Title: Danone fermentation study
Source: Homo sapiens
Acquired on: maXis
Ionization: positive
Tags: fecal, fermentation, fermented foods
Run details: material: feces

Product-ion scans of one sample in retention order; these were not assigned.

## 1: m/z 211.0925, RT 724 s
194.9948:4; 193.9189:4; 188.9228:5
150.0986:3; 150.0602:14; 149.0588:100
135.1161:6; 105.0331:41

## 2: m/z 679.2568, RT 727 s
623.0245:5; 560.5935:5; 427.9532:6
366.1352:22; 365.1349:100; 338.1118:8
337.1052:68; 241.0739:5; 163.0752:6
105.0356:7

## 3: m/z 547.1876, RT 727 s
526.9928:5; 447.8867:4; 339.0996:5
338.1060:21; 337.1039:100; 337.0523:4
336.9028:6; 233.0775:12; 228.0634:5
133.9678:6

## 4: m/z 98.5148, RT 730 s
96.0399:5; 96.0095:81; 91.0013:9
90.9470:12; 87.0040:100; 86.0050:9
77.9960:8

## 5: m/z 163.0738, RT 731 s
163.0743:100; 139.9783:3; 117.9778:3
117.9653:4; 117.0555:4; 105.0341:48
98.0597:8

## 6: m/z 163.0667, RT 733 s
145.0643:6; 139.9859:12; 135.9399:8
117.9837:6; 117.0555:8; 116.9528:7
105.0327:100

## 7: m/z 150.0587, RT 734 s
140.9505:4; 130.9668:4; 126.9664:6
118.9379:7; 106.0370:23; 105.0332:100
105.0119:4; 104.9383:4; 95.0466:6
91.0528:4

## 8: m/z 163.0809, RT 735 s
146.0881:6; 146.0338:8; 144.9832:9
106.0373:12; 105.0346:100

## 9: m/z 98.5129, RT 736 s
96.0094:77; 87.0039:100; 74.9526:10

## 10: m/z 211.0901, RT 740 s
169.0195:3; 156.9394:3; 150.0627:11
149.0594:100; 105.0310:33

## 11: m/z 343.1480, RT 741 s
212.9839:3; 207.0486:4; 164.0766:18
163.0742:100; 149.0603:6; 106.0371:6
105.0331:33; 105.0157:6

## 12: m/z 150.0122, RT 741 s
150.0116:7; 145.0123:5; 126.9762:6
122.0188:5; 121.0255:5; 106.0374:8
105.0336:100; 104.9665:5; 92.8620:7
77.0407:5

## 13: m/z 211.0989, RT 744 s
175.1201:4; 150.0672:12; 150.0390:4
149.9923:3; 149.0586:100; 149.0257:3
105.0346:38

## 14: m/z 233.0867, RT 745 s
221.9523:24; 215.0238:24; 212.9513:38
211.9385:32; 211.9180:38; 197.0119:31
192.9851:26; 192.9633:38; 136.9530:22
105.0310:100

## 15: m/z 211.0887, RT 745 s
188.9322:3; 186.9610:5; 150.0612:6
149.0601:100; 106.0367:12; 105.0325:33

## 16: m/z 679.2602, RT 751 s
459.4352:5; 367.1447:6; 366.1436:23
365.1336:100; 365.0763:5; 338.0924:6
337.1037:92; 337.0611:5; 230.0868:5
149.0587:8

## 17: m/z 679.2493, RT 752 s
527.3538:4; 478.8717:4; 384.8280:3
366.1372:22; 365.1368:100; 357.3333:4
338.0983:7; 337.1037:48; 168.9954:4
149.0598:8

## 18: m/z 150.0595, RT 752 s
150.0623:70; 133.0368:5; 132.0039:14
123.1165:7; 116.9714:6; 106.0374:30
105.0332:100; 104.8558:6; 88.0144:7
77.0408:8

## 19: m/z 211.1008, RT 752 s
195.1225:4; 150.0600:5; 149.0586:100
105.0332:40

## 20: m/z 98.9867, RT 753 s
98.9840:100; 97.0092:6; 96.0097:58
90.9498:5; 87.0047:14; 79.0171:8

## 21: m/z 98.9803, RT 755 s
98.9831:100; 96.0104:66; 87.0028:19

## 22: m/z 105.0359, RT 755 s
105.0336:100; 95.0441:7; 77.0394:19
77.0193:5

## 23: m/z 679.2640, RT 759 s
637.5485:3; 583.4936:3; 532.6200:3
502.4607:3; 366.1373:19; 365.1351:100
338.1057:3; 337.1060:37

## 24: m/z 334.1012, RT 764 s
334.0985:4; 151.0970:5; 150.0626:12
149.0590:100; 105.0316:5

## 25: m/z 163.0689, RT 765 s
152.0459:10; 143.9998:8; 142.9672:12
137.8505:13; 115.9646:12; 105.0333:100
95.0496:18

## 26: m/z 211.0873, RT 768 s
193.1243:4; 188.9196:6; 169.1228:4
150.0612:16; 149.0593:100; 130.0328:3
105.0330:43

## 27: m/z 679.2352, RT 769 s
617.4884:4; 535.9503:5; 478.1104:4
380.9626:5; 366.1457:20; 365.1335:100
338.1368:6; 338.1053:18; 337.1061:56
215.0172:4

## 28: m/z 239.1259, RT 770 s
197.0093:10; 195.0084:9; 194.9849:10
178.9499:11; 164.0809:16; 163.0757:100
162.9669:15; 113.9585:12; 105.0325:45
105.0176:9

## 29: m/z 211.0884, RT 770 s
190.9635:3; 190.0800:3; 180.9132:3
150.0633:11; 149.0592:100; 106.0365:4
105.0318:34; 95.0501:3

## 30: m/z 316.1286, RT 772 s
150.0638:12; 149.0593:100; 105.0331:11
